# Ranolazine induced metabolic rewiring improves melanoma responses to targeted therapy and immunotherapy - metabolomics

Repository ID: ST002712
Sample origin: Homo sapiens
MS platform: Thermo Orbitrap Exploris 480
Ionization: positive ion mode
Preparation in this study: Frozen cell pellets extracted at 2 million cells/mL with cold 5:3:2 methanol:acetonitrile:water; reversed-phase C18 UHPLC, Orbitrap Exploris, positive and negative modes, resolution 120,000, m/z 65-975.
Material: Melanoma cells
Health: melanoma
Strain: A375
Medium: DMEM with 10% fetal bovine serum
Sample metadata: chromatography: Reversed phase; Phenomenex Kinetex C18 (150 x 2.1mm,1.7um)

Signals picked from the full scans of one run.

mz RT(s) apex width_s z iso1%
390.191 121 6.4e5 2 1 25
127.039 121 5.3e5 2 - -
82.253 121 4.5e5 1 - -
298.274 121 4.3e5 2 - -
357.134 121 3.5e5 2 - -
689.560 121 3.1e5 8 - -
242.011 121 2.9e5 3 - -
744.589 121 2.2e5 9 1 63
495.098 121 1.6e5 3 - -
227.053 121 1.5e5 2 - -
408.324 121 1.4e5 5 - -
481.348 121 1.4e5 3 - -
291.162 121 1.1e5 2 - -
783.572 122 8.8e5 14 - -
788.607 122 8.0e5 11 1 20
249.076 122 7.8e5 2 1 18
94.044 122 7.2e5 2 - -
207.038 122 6.7e5 2 - -
418.186 122 6.4e5 2 - -
333.088 122 6.4e5 2 2 44
81.703 122 6.2e5 2 - -
757.558 122 6.2e5 11 - -
743.754 122 6.0e5 1 - -
832.585 122 5.8e5 9 1 44
765.897 122 5.8e5 2 2 95
89.788 122 5.6e5 1 - -
236.556 122 5.4e5 3 2 36
69.033 122 5.3e5 2 - -
459.074 122 4.9e5 3 1 24
417.202 122 4.8e5 2 - -
731.607 122 4.7e5 10 1 59
923.322 122 4.5e5 1 2 117
145.050 122 4.5e5 2 - -
792.591 122 4.5e5 10 - -
754.536 122 4.2e5 10 - -
737.394 122 4.1e5 2 2 70
768.591 122 4.1e5 2 1 48
656.416 122 3.8e5 1 1 54
188.092 122 3.7e5 2 - -
355.118 122 3.6e5 1 - -
564.182 122 3.6e5 2 2 89
83.049 122 3.6e5 1 - -
458.254 122 3.5e5 2 - -
836.617 122 3.4e5 12 1 72
95.283 122 3.4e5 2 - -
186.131 122 3.3e5 7 - -
944.968 122 3.3e5 2 2 71
729.591 122 3.3e5 6 1 57
766.575 122 3.2e5 10 1 59
771.210 122 3.1e5 2 1 61
82.695 122 3.1e5 1 - -
422.157 122 3.0e5 1 - -
427.186 122 2.9e5 2 - -
280.263 122 2.9e5 2 - -
778.905 122 2.9e5 2 2 81
105.033 122 2.9e5 2 - -
195.043 122 2.6e5 2 - -
753.562 122 2.4e5 8 - -
717.591 122 2.4e5 8 - -
392.170 122 2.3e5 2 - -
87.044 122 2.2e5 1 - -
97.029 122 2.2e5 1 - -
454.071 122 2.2e5 2 - -
145.065 122 2.1e5 2 - -
258.206 122 2.1e5 2 - -
798.601 122 2.0e5 5 - -
105.034 122 2.0e5 2 - -
110.519 122 2.0e5 17 - -
728.521 122 2.0e5 7 - -
99.044 122 1.9e5 1 - -
812.214 122 1.9e5 2 - -
508.376 122 1.7e5 6 - -
82.751 122 1.6e5 1 - -
90.038 122 1.4e5 1 - -
753.389 122 1.4e5 2 - -
181.101 122 1.3e5 1 - -
94.295 122 1.3e5 2 - -
722.561 122 1.3e5 6 - -
197.154 122 1.1e5 4 - -
806.570 122 8.2e5 11 1 56
834.602 122 7.1e5 11 1 51
522.356 122 6.2e5 3 1 29
743.253 122 3.8e5 1 - -
228.551 122 3.5e5 2 - -
420.202 122 3.3e5 2 - -
446.217 122 3.2e5 2 - -
752.559 122 3.0e5 23 - -
107.048 122 2.9e5 2 - -
85.029 122 2.8e5 2 - -
764.889 122 2.8e5 2 2 134
78.175 122 2.5e5 12 - -
268.578 122 2.5e5 2 - -
217.086 122 2.3e5 2 - -
419.182 122 1.8e5 2 - -
693.563 122 1.8e5 3 - -
690.544 122 1.7e5 5 - -
209.154 122 1.4e5 12 - -
432.238 122 1.4e5 2 - -
82.953 122 1.3e5 10 - -
944.462 122 1.2e5 1 - -
184.073 122 1.2e5 5 - -
78.287 122 1.0e5 11 - -
717.563 122 9.7e4 6 - -
101.060 122 9.5e4 4 - -
214.180 122 6.2e5 2 - -
228.053 122 6.0e5 3 - -
385.111 122 3.8e5 2 2 54
586.827 122 2.5e5 3 2 67
558.322 122 2.4e5 3 - -
766.900 122 2.2e5 2 2 52
269.211 122 1.9e5 6 - -
155.974 122 1.6e5 3 - -
240.232 122 1.5e5 1 - -
114.055 122 1.5e5 2 - -
250.062 122 1.4e5 2 - -
219.102 122 1.3e5 2 - -
443.218 123 4.7e5 1 - -
445.233 123 4.1e5 3 - -
128.118 123 4.0e5 2 - -
174.530 123 3.6e5 3 - -
249.064 123 3.4e5 2 2 43
416.207 123 3.0e5 2 - -
441.202 123 2.4e5 2 - -
399.111 123 2.0e5 2 - -
437.176 123 1.6e5 2 - -
702.544 123 1.5e5 11 - -
116.524 123 1.4e5 4 - -
585.819 123 1.0e5 2 - -
313.237 123 9.1e5 2 - -
391.284 123 6.7e5 18 1 30
711.372 123 6.5e5 1 1 47
773.589 123 6.2e5 13 - -
657.252 123 3.8e5 2 - -
763.595 123 3.4e5 15 - -
397.324 123 3.1e5 10 - -
482.324 123 2.8e5 4 - -
748.576 123 2.7e5 11 - -
755.540 123 1.9e5 11 - -
743.309 123 1.9e5 1 - -
214.253 123 1.7e5 2 - -
286.274 123 1.4e5 2 - -
822.602 123 1.3e5 7 - -
268.264 123 1.2e5 4 - -
573.313 123 1.1e5 1 - -
353.230 123 8.7e5 2 1 23
227.411 123 4.7e5 2 - -
780.552 123 4.1e5 10 - -
434.339 123 3.3e5 7 - -
614.405 123 2.8e5 3 - -
742.575 123 1.7e5 5 - -
830.567 123 1.5e5 2 - -
195.138 123 1.5e5 3 - -
790.576 123 1.5e5 6 - -
690.563 123 1.3e5 7 - -
315.084 123 1.1e5 1 - -
756.554 123 9.0e5 12 - -
203.091 123 6.5e5 2 - -
294.155 123 6.3e5 2 - -
157.050 123 5.8e5 2 - -
730.539 123 5.0e5 11 1 47
387.274 123 5.0e5 2 - -
213.600 123 2.1e5 2 - -
111.522 123 1.8e5 2 - -
271.190 123 1.4e5 2 - -
599.834 123 1.2e5 1 - -
322.186 123 1.1e5 1 - -
255.232 123 1.1e5 7 - -
779.578 123 9.6e4 7 - -
121.065 123 9.5e4 3 - -
111.968 123 8.2e4 7 - -
84.510 124 8.0e5 10 - -
718.539 124 7.5e5 14 1 38
718.575 124 6.0e5 11 1 35
720.555 124 6.0e5 12 1 44
811.605 124 5.5e5 12 1 23
745.558 124 5.4e5 15 - -
81.395 124 4.3e5 12 - -
84.621 124 3.8e5 13 - -
84.286 124 3.6e5 13 - -
794.606 124 3.3e5 13 1 63
793.594 124 2.9e5 9 - -
87.401 124 2.9e5 11 - -
90.008 124 2.5e5 2 - -
716.560 124 2.4e5 9 - -
794.570 124 2.3e5 12 - -
352.793 124 2.2e5 4 - -
340.231 124 1.7e5 1 - -
818.607 124 1.7e5 7 - -
774.591 124 1.6e5 11 - -
84.398 124 1.5e5 13 - -
692.523 124 1.4e5 13 - -
199.169 124 1.3e5 3 - -
357.301 124 1.2e5 4 - -
87.512 124 1.1e5 14 - -
149.988 124 1.1e5 6 - -
100.510 124 1.0e5 12 - -
776.580 124 9.9e4 5 - -
81.619 124 9.8e4 12 - -
348.274 124 9.4e4 1 - -
341.233 124 8.3e4 2 - -
84.044 124 7.8e4 6 - -
84.733 124 7.2e4 9 - -
102.055 124 6.5e4 12 - -
143.107 124 5.9e4 3 - -
318.300 124 2.9e5 2 - -
225.196 124 2.6e5 2 - -
692.559 124 2.3e5 11 - -
796.585 124 2.2e5 13 1 67
769.557 124 1.5e5 8 - -
296.258 124 1.2e5 8 - -
175.090 124 1.1e5 5 - -
770.570 124 3.5e5 13 - -
149.023 124 2.9e5 2 - -
81.507 124 1.6e5 12 - -
78.505 124 1.1e5 13 - -
156.991 124 1.0e5 6 - -
90.055 124 8.7e4 7 - -
112.519 124 6.9e4 2 - -
155.143 124 6.7e4 3 - -
415.763 124 6.4e4 9 - -
140.082 124 8.7e5 2 - -
87.092 124 6.6e5 1 - -
110.071 124 6.2e5 1 - -
128.118 124 5.7e5 1 - -
302.305 124 5.1e5 2 1 19
126.103 124 4.8e5 1 - -
343.788 124 4.7e5 10 - -
136.022 124 1.6e5 2 - -
223.096 124 1.4e5 2 - -
759.039 124 7.9e4 3 - -
336.278 124 6.8e4 3 - -
771.070 124 6.4e4 10 - -
235.190 124 5.7e4 1 - -
156.102 124 5.2e4 3 - -
109.023 125 7.6e5 25 - -
524.371 125 5.8e5 5 1 32
118.528 125 4.3e5 22 - -
393.740 125 4.2e5 16 1 17
90.008 125 3.3e5 3 - -
130.522 125 3.0e5 9 - -
195.993 125 2.3e5 9 - -
261.110 125 2.0e5 2 - -
370.355 125 1.7e5 28 - -
163.075 125 1.3e5 2 - -
329.316 125 1.2e5 2 - -
143.143 125 1.0e5 1 - -
428.771 125 9.5e4 4 - -
272.222 125 8.8e4 2 - -
210.185 125 8.3e4 1 - -
234.132 125 7.4e4 9 - -
128.107 125 7.2e4 2 - -
819.610 125 6.7e4 6 - -
506.361 125 6.0e4 3 - -
862.632 125 5.6e4 5 - -
407.756 125 7.1e5 18 - -
130.533 125 4.6e5 24 - -
69.070 125 3.5e5 2 - -
399.764 125 3.0e5 9 2 60
258.279 125 2.2e5 2 - -
97.514 125 2.0e5 9 - -
167.999 125 1.3e5 7 - -
415.261 125 1.3e5 12 - -
431.095 125 1.2e5 1 - -
89.008 125 1.1e5 4 - -
500.379 125 1.1e5 2 - -
401.245 125 1.1e5 9 2 66
239.128 125 9.0e4 2 - -
155.993 125 7.8e4 2 - -
728.559 125 7.8e4 3 - -
102.092 125 7.5e4 21 - -
726.561 125 7.1e4 3 - -
127.112 125 6.2e4 2 - -
650.440 125 5.4e4 5 - -
771.574 125 2.0e5 10 - -
273.091 125 1.2e5 2 - -
175.148 125 1.1e5 3 - -
420.258 125 1.1e5 8 - -
524.335 125 9.3e4 4 - -
229.180 125 6.3e4 1 - -
141.995 125 5.4e4 4 - -
250.178 126 5.0e5 2 1 15
420.764 126 3.4e5 17 - -
211.169 126 2.3e5 2 - -
193.159 126 2.0e5 2 - -
787.039 126 1.3e5 7 - -
223.169 126 1.0e5 5 - -
730.574 126 7.3e4 9 - -
114.091 126 6.1e4 18 - -
182.588 126 6.1e4 1 - -
138.995 126 5.2e4 1 - -
329.232 126 5.2e4 1 - -
213.146 126 8.7e5 2 1 11
369.352 126 4.7e5 28 - -
191.164 126 4.1e5 2 - -
352.291 126 3.6e5 14 - -
132.531 126 1.5e5 9 - -
404.171 126 9.8e4 2 - -
183.988 126 8.1e4 1 - -
133.101 126 6.2e4 2 - -
530.234 126 1.9e5 2 1 39
255.159 126 1.3e5 2 - -
526.293 126 7.7e4 4 - -
115.112 126 6.7e4 2 - -
801.054 126 6.1e4 15 - -
139.112 126 5.7e4 2 - -
185.154 126 5.6e4 2 - -
709.548 126 5.3e4 2 - -
470.370 126 5.2e4 1 - -
223.064 126 5.7e5 2 - -
408.759 126 1.2e5 14 - -
431.756 126 1.1e5 4 - -
160.116 126 8.3e4 10 - -
325.199 126 7.2e4 1 - -
109.524 126 6.9e4 18 - -
135.081 126 6.6e4 1 - -
253.216 126 6.2e4 12 - -
406.242 126 6.1e4 2 - -
772.522 126 5.5e4 6 - -
217.105 126 4.7e4 5 - -
406.748 127 4.1e5 16 2 48
195.174 127 1.6e5 2 - -
151.112 127 1.5e5 2 - -
418.186 127 9.8e4 2 - -
786.539 127 9.3e4 8 - -
285.206 127 8.6e4 5 - -
155.993 127 7.7e4 4 - -
367.336 127 7.6e4 4 - -
493.377 127 6.7e4 2 - -
798.538 127 5.8e4 2 - -
785.530 127 5.7e4 2 - -
816.590 127 5.5e4 8 - -
157.122 127 5.2e4 3 - -
295.227 127 9.0e5 2 1 18
279.093 127 3.9e5 2 1 18
177.164 127 1.0e5 2 - -
151.075 127 6.8e4 1 - -
112.519 127 5.5e4 2 - -
237.148 127 4.4e4 2 - -
353.230 127 8.6e5 2 1 21
313.237 127 6.3e5 2 1 24
213.600 127 2.8e5 2 - -
99.014 127 2.0e5 4 - -
385.167 127 1.7e5 2 - -
270.316 127 1.5e5 3 - -
277.216 127 1.0e5 2 - -
799.544 127 9.7e4 7 - -
183.021 127 8.1e4 24 - -
371.316 127 7.9e4 9 - -
348.274 127 7.4e4 1 - -
185.117 127 7.1e4 1 - -
197.154 127 6.6e4 2 - -
108.023 127 6.4e4 5 - -
131.035 127 6.3e4 5 - -
432.764 127 6.3e4 10 - -
720.581 127 5.1e4 4 - -
87.092 127 8.1e5 1 - -
128.118 127 6.1e5 1 - -
126.103 127 5.4e5 2 - -
88.076 127 3.0e5 44 - -
192.138 127 2.9e5 2 - -
101.035 127 2.7e5 3 - -
115.050 127 2.2e5 5 - -
100.063 127 1.9e5 1 - -
778.575 127 1.6e5 15 - -
87.055 127 1.6e5 4 - -
127.087 127 1.4e5 20 - -
152.995 127 1.0e5 20 - -
96.056 127 9.4e4 3 - -
176.106 127 8.4e4 2 - -
123.055 127 7.5e4 7 - -
215.164 127 7.5e4 1 - -
181.122 127 7.3e4 5 - -
528.411 127 7.1e4 4 - -
117.102 127 7.0e4 14 - -
167.093 127 6.6e4 3 - -
430.748 127 5.6e4 3 - -
597.379 127 5.6e4 4 - -
860.617 127 5.4e4 4 - -
169.145 128 7.5e4 2 - -
142.123 128 5.9e4 11 - -
241.180 128 5.7e4 8 - -
787.544 128 1.5e5 9 - -
372.311 128 9.2e4 2 - -
413.756 128 7.9e4 17 - -
285.298 128 7.1e4 5 - -
374.327 128 6.6e4 2 - -
418.280 128 6.1e4 2 - -
823.604 128 5.0e4 5 - -
115.964 128 4.9e4 4 - -
274.201 128 4.8e4 2 - -
225.149 128 8.4e4 3 - -
293.232 128 7.4e4 2 - -
267.195 128 7.1e4 4 - -
764.597 128 5.0e4 3 - -
419.756 129 1.7e5 16 - -
400.748 129 1.6e5 14 - -
610.184 129 1.4e5 18 - -
418.748 129 1.3e5 2 - -
558.421 129 9.2e4 2 - -
253.180 129 8.9e4 7 - -
